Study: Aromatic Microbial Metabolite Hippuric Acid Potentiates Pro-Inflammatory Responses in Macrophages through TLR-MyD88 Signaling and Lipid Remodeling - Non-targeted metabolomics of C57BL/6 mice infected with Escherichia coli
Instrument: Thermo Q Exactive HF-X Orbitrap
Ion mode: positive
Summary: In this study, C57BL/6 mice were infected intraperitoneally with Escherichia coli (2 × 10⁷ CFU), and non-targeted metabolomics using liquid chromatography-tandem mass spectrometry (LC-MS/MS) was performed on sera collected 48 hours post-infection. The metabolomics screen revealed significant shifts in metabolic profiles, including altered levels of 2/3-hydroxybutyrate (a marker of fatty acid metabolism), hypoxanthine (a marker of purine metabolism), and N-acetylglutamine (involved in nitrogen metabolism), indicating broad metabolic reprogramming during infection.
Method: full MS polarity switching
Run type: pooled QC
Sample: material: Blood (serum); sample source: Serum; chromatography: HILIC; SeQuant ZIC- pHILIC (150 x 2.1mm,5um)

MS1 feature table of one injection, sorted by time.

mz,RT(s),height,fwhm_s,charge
125.071,459,2.6e5,10,-
192.066,460,1.3e6,8,-
109.076,460,5.7e5,9,-
329.006,460,4.2e5,50,-
170.096,460,4.2e5,12,-
173.137,460,2.8e5,11,-
174.160,460,2.8e5,21,-
114.092,461,6.2e6,37,-
84.081,461,1.9e6,11,-
191.058,461,9.1e5,7,-
191.018,461,6.9e5,9,-
222.113,461,5.7e5,45,-
126.092,461,5.7e5,11,-
249.185,461,4.2e5,29,-
226.108,461,3.6e5,8,-
127.112,461,3.3e5,12,-
146.118,462,5.1e6,4,-
162.129,462,2.6e6,4,-
162.715,462,7.1e5,13,-
161.514,462,6.7e5,9,-
212.120,462,5.1e5,27,-
210.062,462,4.6e5,7,-
170.520,462,4.2e5,12,-
256.166,462,4.2e5,19,-
251.047,462,3.2e5,35,-
209.190,462,3.0e5,27,-
257.150,462,2.6e5,22,-
171.174,463,4.8e6,13,-
171.163,463,1.8e6,11,-
337.064,463,1.2e6,6,-
171.176,463,9.2e5,15,-
225.132,463,7.8e5,30,-
378.140,463,6.9e5,10,-
198.098,463,6.7e5,10,-
203.053,463,5.6e5,13,-
230.103,463,5.4e5,20,-
64.103,463,5.2e5,10,-
228.196,463,4.6e5,17,-
148.043,463,4.4e5,16,-
155.071,463,3.9e5,15,-
342.202,463,3.7e5,12,-
280.264,463,3.4e5,15,-
334.186,464,9.2e5,9,-
313.176,464,6.0e5,24,-
59.073,464,5.9e5,13,-
171.822,464,4.0e5,12,-
236.113,464,4.0e5,8,-
66.115,464,3.5e5,7,-
247.129,465,4.8e6,10,1
170.163,465,4.3e6,11,-
103.039,465,3.8e6,12,-
85.029,465,1.2e6,11,-
173.176,465,1.2e6,11,-
156.033,465,5.1e5,6,-
59.072,465,3.9e5,12,-
245.150,465,3.1e5,16,-
192.109,466,6.0e6,4,-
102.092,466,3.0e6,13,-
111.148,466,1.7e6,10,-
58.065,466,8.7e5,13,-
280.163,466,6.3e5,17,-
173.174,468,4.1e6,12,-
172.166,468,2.1e6,11,-
162.121,468,1.7e6,6,-
162.124,468,1.4e6,11,-
171.179,468,9.9e5,7,-
171.182,468,8.0e5,15,-
130.068,468,6.8e5,7,-
327.008,468,6.0e5,21,-
60.081,468,5.6e5,12,-
462.147,468,4.2e5,70,-
383.218,468,2.6e5,18,-
171.165,469,5.2e6,11,-
162.110,469,5.0e6,6,1
171.166,469,2.9e6,8,-
419.139,469,8.1e5,8,-
171.159,469,8.0e5,12,-
205.086,469,3.7e5,21,-
167.107,469,3.6e5,21,-
182.100,469,2.8e5,16,-
162.098,470,1.9e6,8,-
182.076,470,1.4e6,5,-
171.188,470,1.1e6,10,-
247.058,470,1.0e6,8,-
219.134,470,6.4e5,11,-
161.514,470,5.3e5,10,-
420.214,470,3.7e5,7,-
100.040,470,2.8e5,12,-
153.159,471,4.3e6,5,-
212.089,471,1.4e6,11,-
163.120,471,9.8e5,11,-
156.074,471,6.7e5,5,-
59.073,471,3.3e5,7,-
145.100,472,5.7e6,6,-
224.129,472,4.9e6,77,-
144.066,472,1.9e6,12,-
118.065,472,1.5e6,11,-
121.065,472,1.1e6,12,-
101.060,472,8.1e5,16,-
137.060,472,7.5e5,11,-
285.145,472,3.7e5,10,-
107.049,472,3.7e5,18,-
275.135,472,3.5e5,10,-
174.085,473,5.0e6,10,-
147.121,473,4.2e6,10,-
95.049,473,3.1e6,10,-
217.108,473,2.9e6,277,-
276.145,473,2.8e6,8,1
130.068,473,2.2e6,9,-
191.105,473,2.1e6,10,-
53.023,473,2.0e6,132,-
363.156,473,1.8e6,8,1
214.100,473,1.6e6,149,-
204.064,473,1.5e6,10,-
173.081,473,1.1e6,139,-
160.138,473,1.0e6,11,-
127.076,473,9.5e5,10,-
156.075,473,8.6e5,7,-
205.119,473,7.5e5,34,-
373.183,473,5.0e5,9,-
103.055,473,4.3e5,10,-
146.121,473,3.8e5,7,-
144.097,473,3.7e5,10,-
103.087,473,3.3e5,17,-
257.150,473,3.2e5,10,-
109.065,473,3.2e5,9,-
154.050,473,3.0e5,9,-
107.086,473,2.9e5,52,-
148.097,474,2.2e6,21,-
194.118,474,2.1e6,71,-
393.169,474,1.2e6,12,-
134.082,474,1.2e6,11,-
90.092,474,1.1e6,27,-
183.079,474,1.0e6,9,-
276.196,474,7.3e5,50,-
160.139,474,6.5e5,8,-
98.078,474,5.8e5,12,-
101.070,474,4.5e5,13,-
111.067,474,4.1e5,24,-
344.091,474,3.7e5,7,-
203.016,474,3.4e5,16,-
260.075,474,2.9e5,12,-
180.069,474,2.6e5,9,-
144.102,475,5.1e6,10,1
182.077,475,1.4e6,8,-
204.124,475,1.3e6,6,-
188.036,475,7.2e5,8,-
115.087,475,7.2e5,25,-
260.059,475,6.0e5,9,-
274.111,475,4.2e5,9,-
225.087,475,3.7e5,11,-
212.107,475,3.3e5,12,-
173.137,475,3.3e5,23,-
153.159,477,6.3e6,8,1
59.061,477,3.4e6,95,-
212.090,477,1.2e6,34,-
339.078,477,5.0e5,10,-
191.111,477,3.9e5,32,-
220.191,477,2.9e5,6,-
88.076,478,4.9e6,28,-
135.102,478,4.5e6,8,-
256.082,478,1.7e6,9,1
124.040,478,1.3e6,10,-
149.027,478,1.2e6,9,-
255.134,478,9.0e5,11,-
142.117,478,3.3e5,19,-
262.129,479,5.6e6,10,1
181.034,479,3.2e6,11,-
159.052,479,1.4e6,10,-
74.097,479,8.7e5,61,-
172.067,479,7.4e5,10,-
340.126,479,3.4e5,8,-
59.061,480,3.6e6,6,-
219.048,480,6.8e5,12,-
276.120,480,4.3e5,11,-
212.072,480,4.1e5,25,-
392.121,480,3.0e5,12,-
400.999,480,2.9e5,9,-
357.214,481,3.1e5,17,-
115.076,481,2.7e5,26,-
129.066,482,2.7e6,10,-
282.120,482,2.5e6,15,1
104.107,482,4.5e5,16,-
147.056,482,2.8e5,14,-
361.172,482,2.8e5,11,-
172.134,483,2.2e6,214,-
146.981,483,7.9e5,40,-
112.087,483,7.3e5,68,-
246.146,483,4.2e5,8,-
200.113,483,4.0e5,9,-
111.056,483,3.8e5,61,-
387.020,483,3.1e5,10,-
105.074,485,4.3e6,11,1
205.069,485,4.1e6,10,1
58.066,485,3.1e6,11,-
195.123,485,3.0e6,7,-
334.140,485,2.2e6,9,1
144.983,485,1.8e6,43,-
127.051,485,1.7e6,9,-
183.087,485,8.6e5,6,-
190.119,485,6.1e5,10,-
342.203,485,4.0e5,19,-
81.045,485,3.9e5,9,-
309.043,485,3.0e5,12,-
203.053,486,4.1e6,3,-
418.158,486,3.8e6,11,1
165.055,486,3.7e6,8,-
250.051,486,8.6e5,37,-
202.069,486,5.2e5,19,-
175.103,486,4.6e5,7,-
175.105,486,4.5e5,7,-
158.082,486,4.2e5,14,-
212.113,486,3.0e5,16,-
156.102,486,2.6e5,12,-
176.112,487,5.3e6,9,1
248.113,487,2.1e6,9,1
286.140,487,1.9e6,12,1
123.085,487,7.7e5,16,-
122.085,487,3.2e5,7,-
252.108,487,3.2e5,11,-
229.119,488,6.4e6,26,1
151.097,488,4.2e6,16,-
59.061,488,2.9e6,10,-
85.029,488,1.6e6,7,-
315.159,488,1.4e6,38,1
284.134,488,1.2e6,8,-
70.065,488,7.6e5,10,-
197.090,488,7.2e5,10,-
365.175,488,7.2e5,9,-
175.113,488,5.4e5,7,1
118.123,488,5.2e5,16,-
333.169,488,5.0e5,11,-
175.104,488,3.8e5,8,-
391.285,488,3.7e5,54,-
236.113,488,2.9e5,54,-
195.123,489,2.8e6,14,-
112.076,489,8.7e5,15,-
175.112,489,4.0e5,9,-
135.102,490,4.1e6,12,-
163.061,490,6.6e5,22,-
423.184,490,2.9e5,35,-
310.114,491,1.4e6,11,1
332.096,491,9.0e5,10,-
228.108,491,2.6e5,11,-
234.078,492,5.9e6,29,-
274.093,492,1.1e6,10,1
322.107,492,7.1e5,10,1
292.103,492,6.0e5,11,-
132.066,494,1.3e6,14,-
90.055,494,6.7e5,5,-
208.064,494,5.7e5,11,-
414.141,494,3.2e5,14,-
176.129,495,1.1e6,11,-
233.064,496,4.7e5,14,-
180.087,497,4.1e6,6,-
299.136,497,4.1e5,10,-
282.100,497,3.5e5,36,-
58.066,497,2.8e5,9,-
176.092,499,9.6e5,14,-
90.055,500,5.7e6,8,1
306.155,502,3.1e6,9,1
281.030,502,7.6e5,14,-
505.226,502,6.5e5,9,-
385.129,502,6.5e5,9,1
380.049,502,5.4e5,9,-
385.004,502,5.4e5,9,-
261.122,502,2.7e5,19,-
120.066,503,4.8e6,3,-
162.113,503,2.7e6,6,-
132.102,503,1.1e6,41,-
166.087,503,7.3e5,20,-
64.016,503,7.0e5,21,-
306.030,503,5.7e5,11,-
204.123,503,5.6e5,6,-
229.119,504,5.0e6,18,-
134.082,504,4.2e6,6,1
212.091,504,1.7e6,18,-
301.075,504,1.5e6,11,-
233.114,504,8.6e5,9,-
407.076,504,4.5e5,11,-
215.103,504,3.6e5,11,-
198.954,504,2.9e5,10,-
302.071,505,6.6e6,11,1
85.029,505,4.8e6,27,1
383.117,505,4.7e6,11,1
391.102,505,4.4e6,10,1
244.080,505,4.1e6,11,1
307.027,505,2.7e6,10,1
53.023,505,1.8e6,156,-
97.029,505,1.7e6,16,-
385.151,505,1.7e6,12,-
219.027,505,1.7e6,15,-
418.194,505,1.5e6,9,1
390.106,505,1.2e6,10,1
176.972,505,1.1e6,34,-
263.074,505,7.5e5,10,-
50.763,505,3.9e5,14,-
50.763,505,3.1e5,14,-
252.145,505,3.1e5,9,-
495.076,505,2.9e5,10,-
135.102,506,4.4e6,61,-
121.069,506,2.9e6,3,-
145.050,506,2.6e6,27,-
127.039,506,2.0e6,27,-
276.075,506,9.7e5,12,-
193.998,506,6.2e5,16,-
215.095,506,5.7e5,44,-
350.181,506,5.0e5,10,-
282.088,506,4.3e5,4,-
315.088,506,3.7e5,7,-
148.097,507,3.0e6,10,1
449.108,507,5.8e5,12,-
212.070,507,5.7e5,6,-
410.060,507,3.7e5,6,-
245.114,507,2.8e5,26,-
198.124,508,2.4e6,10,1
304.151,508,1.5e6,11,1
597.786,508,1.0e6,10,2
314.072,508,7.8e5,8,-
444.153,508,6.3e5,13,-
129.066,508,5.7e5,11,-
494.135,508,5.6e5,7,-
95.061,508,5.2e5,19,-
154.134,508,4.1e5,9,-
104.073,508,3.8e5,11,-
265.086,508,3.0e5,12,-
120.075,508,2.7e5,10,-
168.077,509,1.9e6,9,-
121.570,509,3.7e5,7,-
203.140,511,4.1e6,9,1
162.113,511,2.9e6,4,-
276.192,511,1.9e6,10,1
120.063,511,1.8e6,4,-
53.024,511,1.5e6,28,-
383.204,511,1.4e6,9,-
171.169,511,1.3e6,4,-
351.159,511,1.2e6,9,-
56.050,511,1.0e6,6,-
120.056,511,8.6e5,10,-
181.090,511,6.6e5,28,-
523.049,511,6.6e5,8,-
146.082,511,6.4e5,19,-
283.042,511,5.8e5,10,-
398.034,511,4.9e5,7,-
242.127,511,3.2e5,8,-
63.091,512,5.0e6,17,-
195.123,512,2.8e6,48,-
247.129,512,7.6e5,9,-
60.081,512,6.7e5,16,-
170.093,512,5.6e5,24,-
308.115,512,4.9e5,10,-
487.183,512,4.6e5,8,-
98.060,512,4.0e5,16,-
138.600,512,3.9e5,8,-
404.104,512,3.0e5,6,-
300.129,513,3.7e6,12,1
404.012,513,3.4e5,6,-
214.119,513,3.3e5,9,-
205.119,514,1.5e6,11,-
78.067,514,1.2e6,11,-
121.063,514,1.1e6,13,-
248.096,514,9.0e5,10,-
124.073,514,8.5e5,13,-
212.121,514,4.8e5,13,-
126.012,514,4.6e5,8,-
213.101,514,4.5e5,4,-
503.062,514,4.2e5,13,-
187.108,514,4.0e5,8,-
331.154,514,3.3e5,8,-
229.144,514,2.9e5,19,-
445.121,514,2.8e5,30,-
616.178,515,2.0e6,56,-
56.050,515,1.4e6,7,-
252.037,515,4.2e5,11,-
218.111,515,3.7e5,55,-
107.066,516,3.5e6,12,-
245.081,516,2.6e6,9,1
488.179,516,1.1e6,13,1
206.103,516,7.4e5,9,-
161.092,516,5.3e5,21,-
495.110,516,4.1e5,8,-
305.140,516,3.8e5,12,-
240.100,516,3.4e5,4,-
191.103,517,5.3e6,9,-
258.101,517,4.5e6,10,-
167.049,517,4.4e6,12,1
120.069,517,2.3e6,11,1
108.012,517,1.8e6,12,-
258.076,517,1.7e6,8,-
84.045,517,9.7e5,17,-
58.065,517,5.9e5,12,-
86.097,517,4.5e5,10,-
518.093,517,4.0e5,15,-
378.048,517,3.7e5,7,-
212.070,517,3.3e5,11,-
250.091,517,3.3e5,9,-
121.029,517,3.1e5,17,-
120.074,517,3.0e5,6,-
284.080,517,2.9e5,12,-
62.758,517,2.7e5,9,-
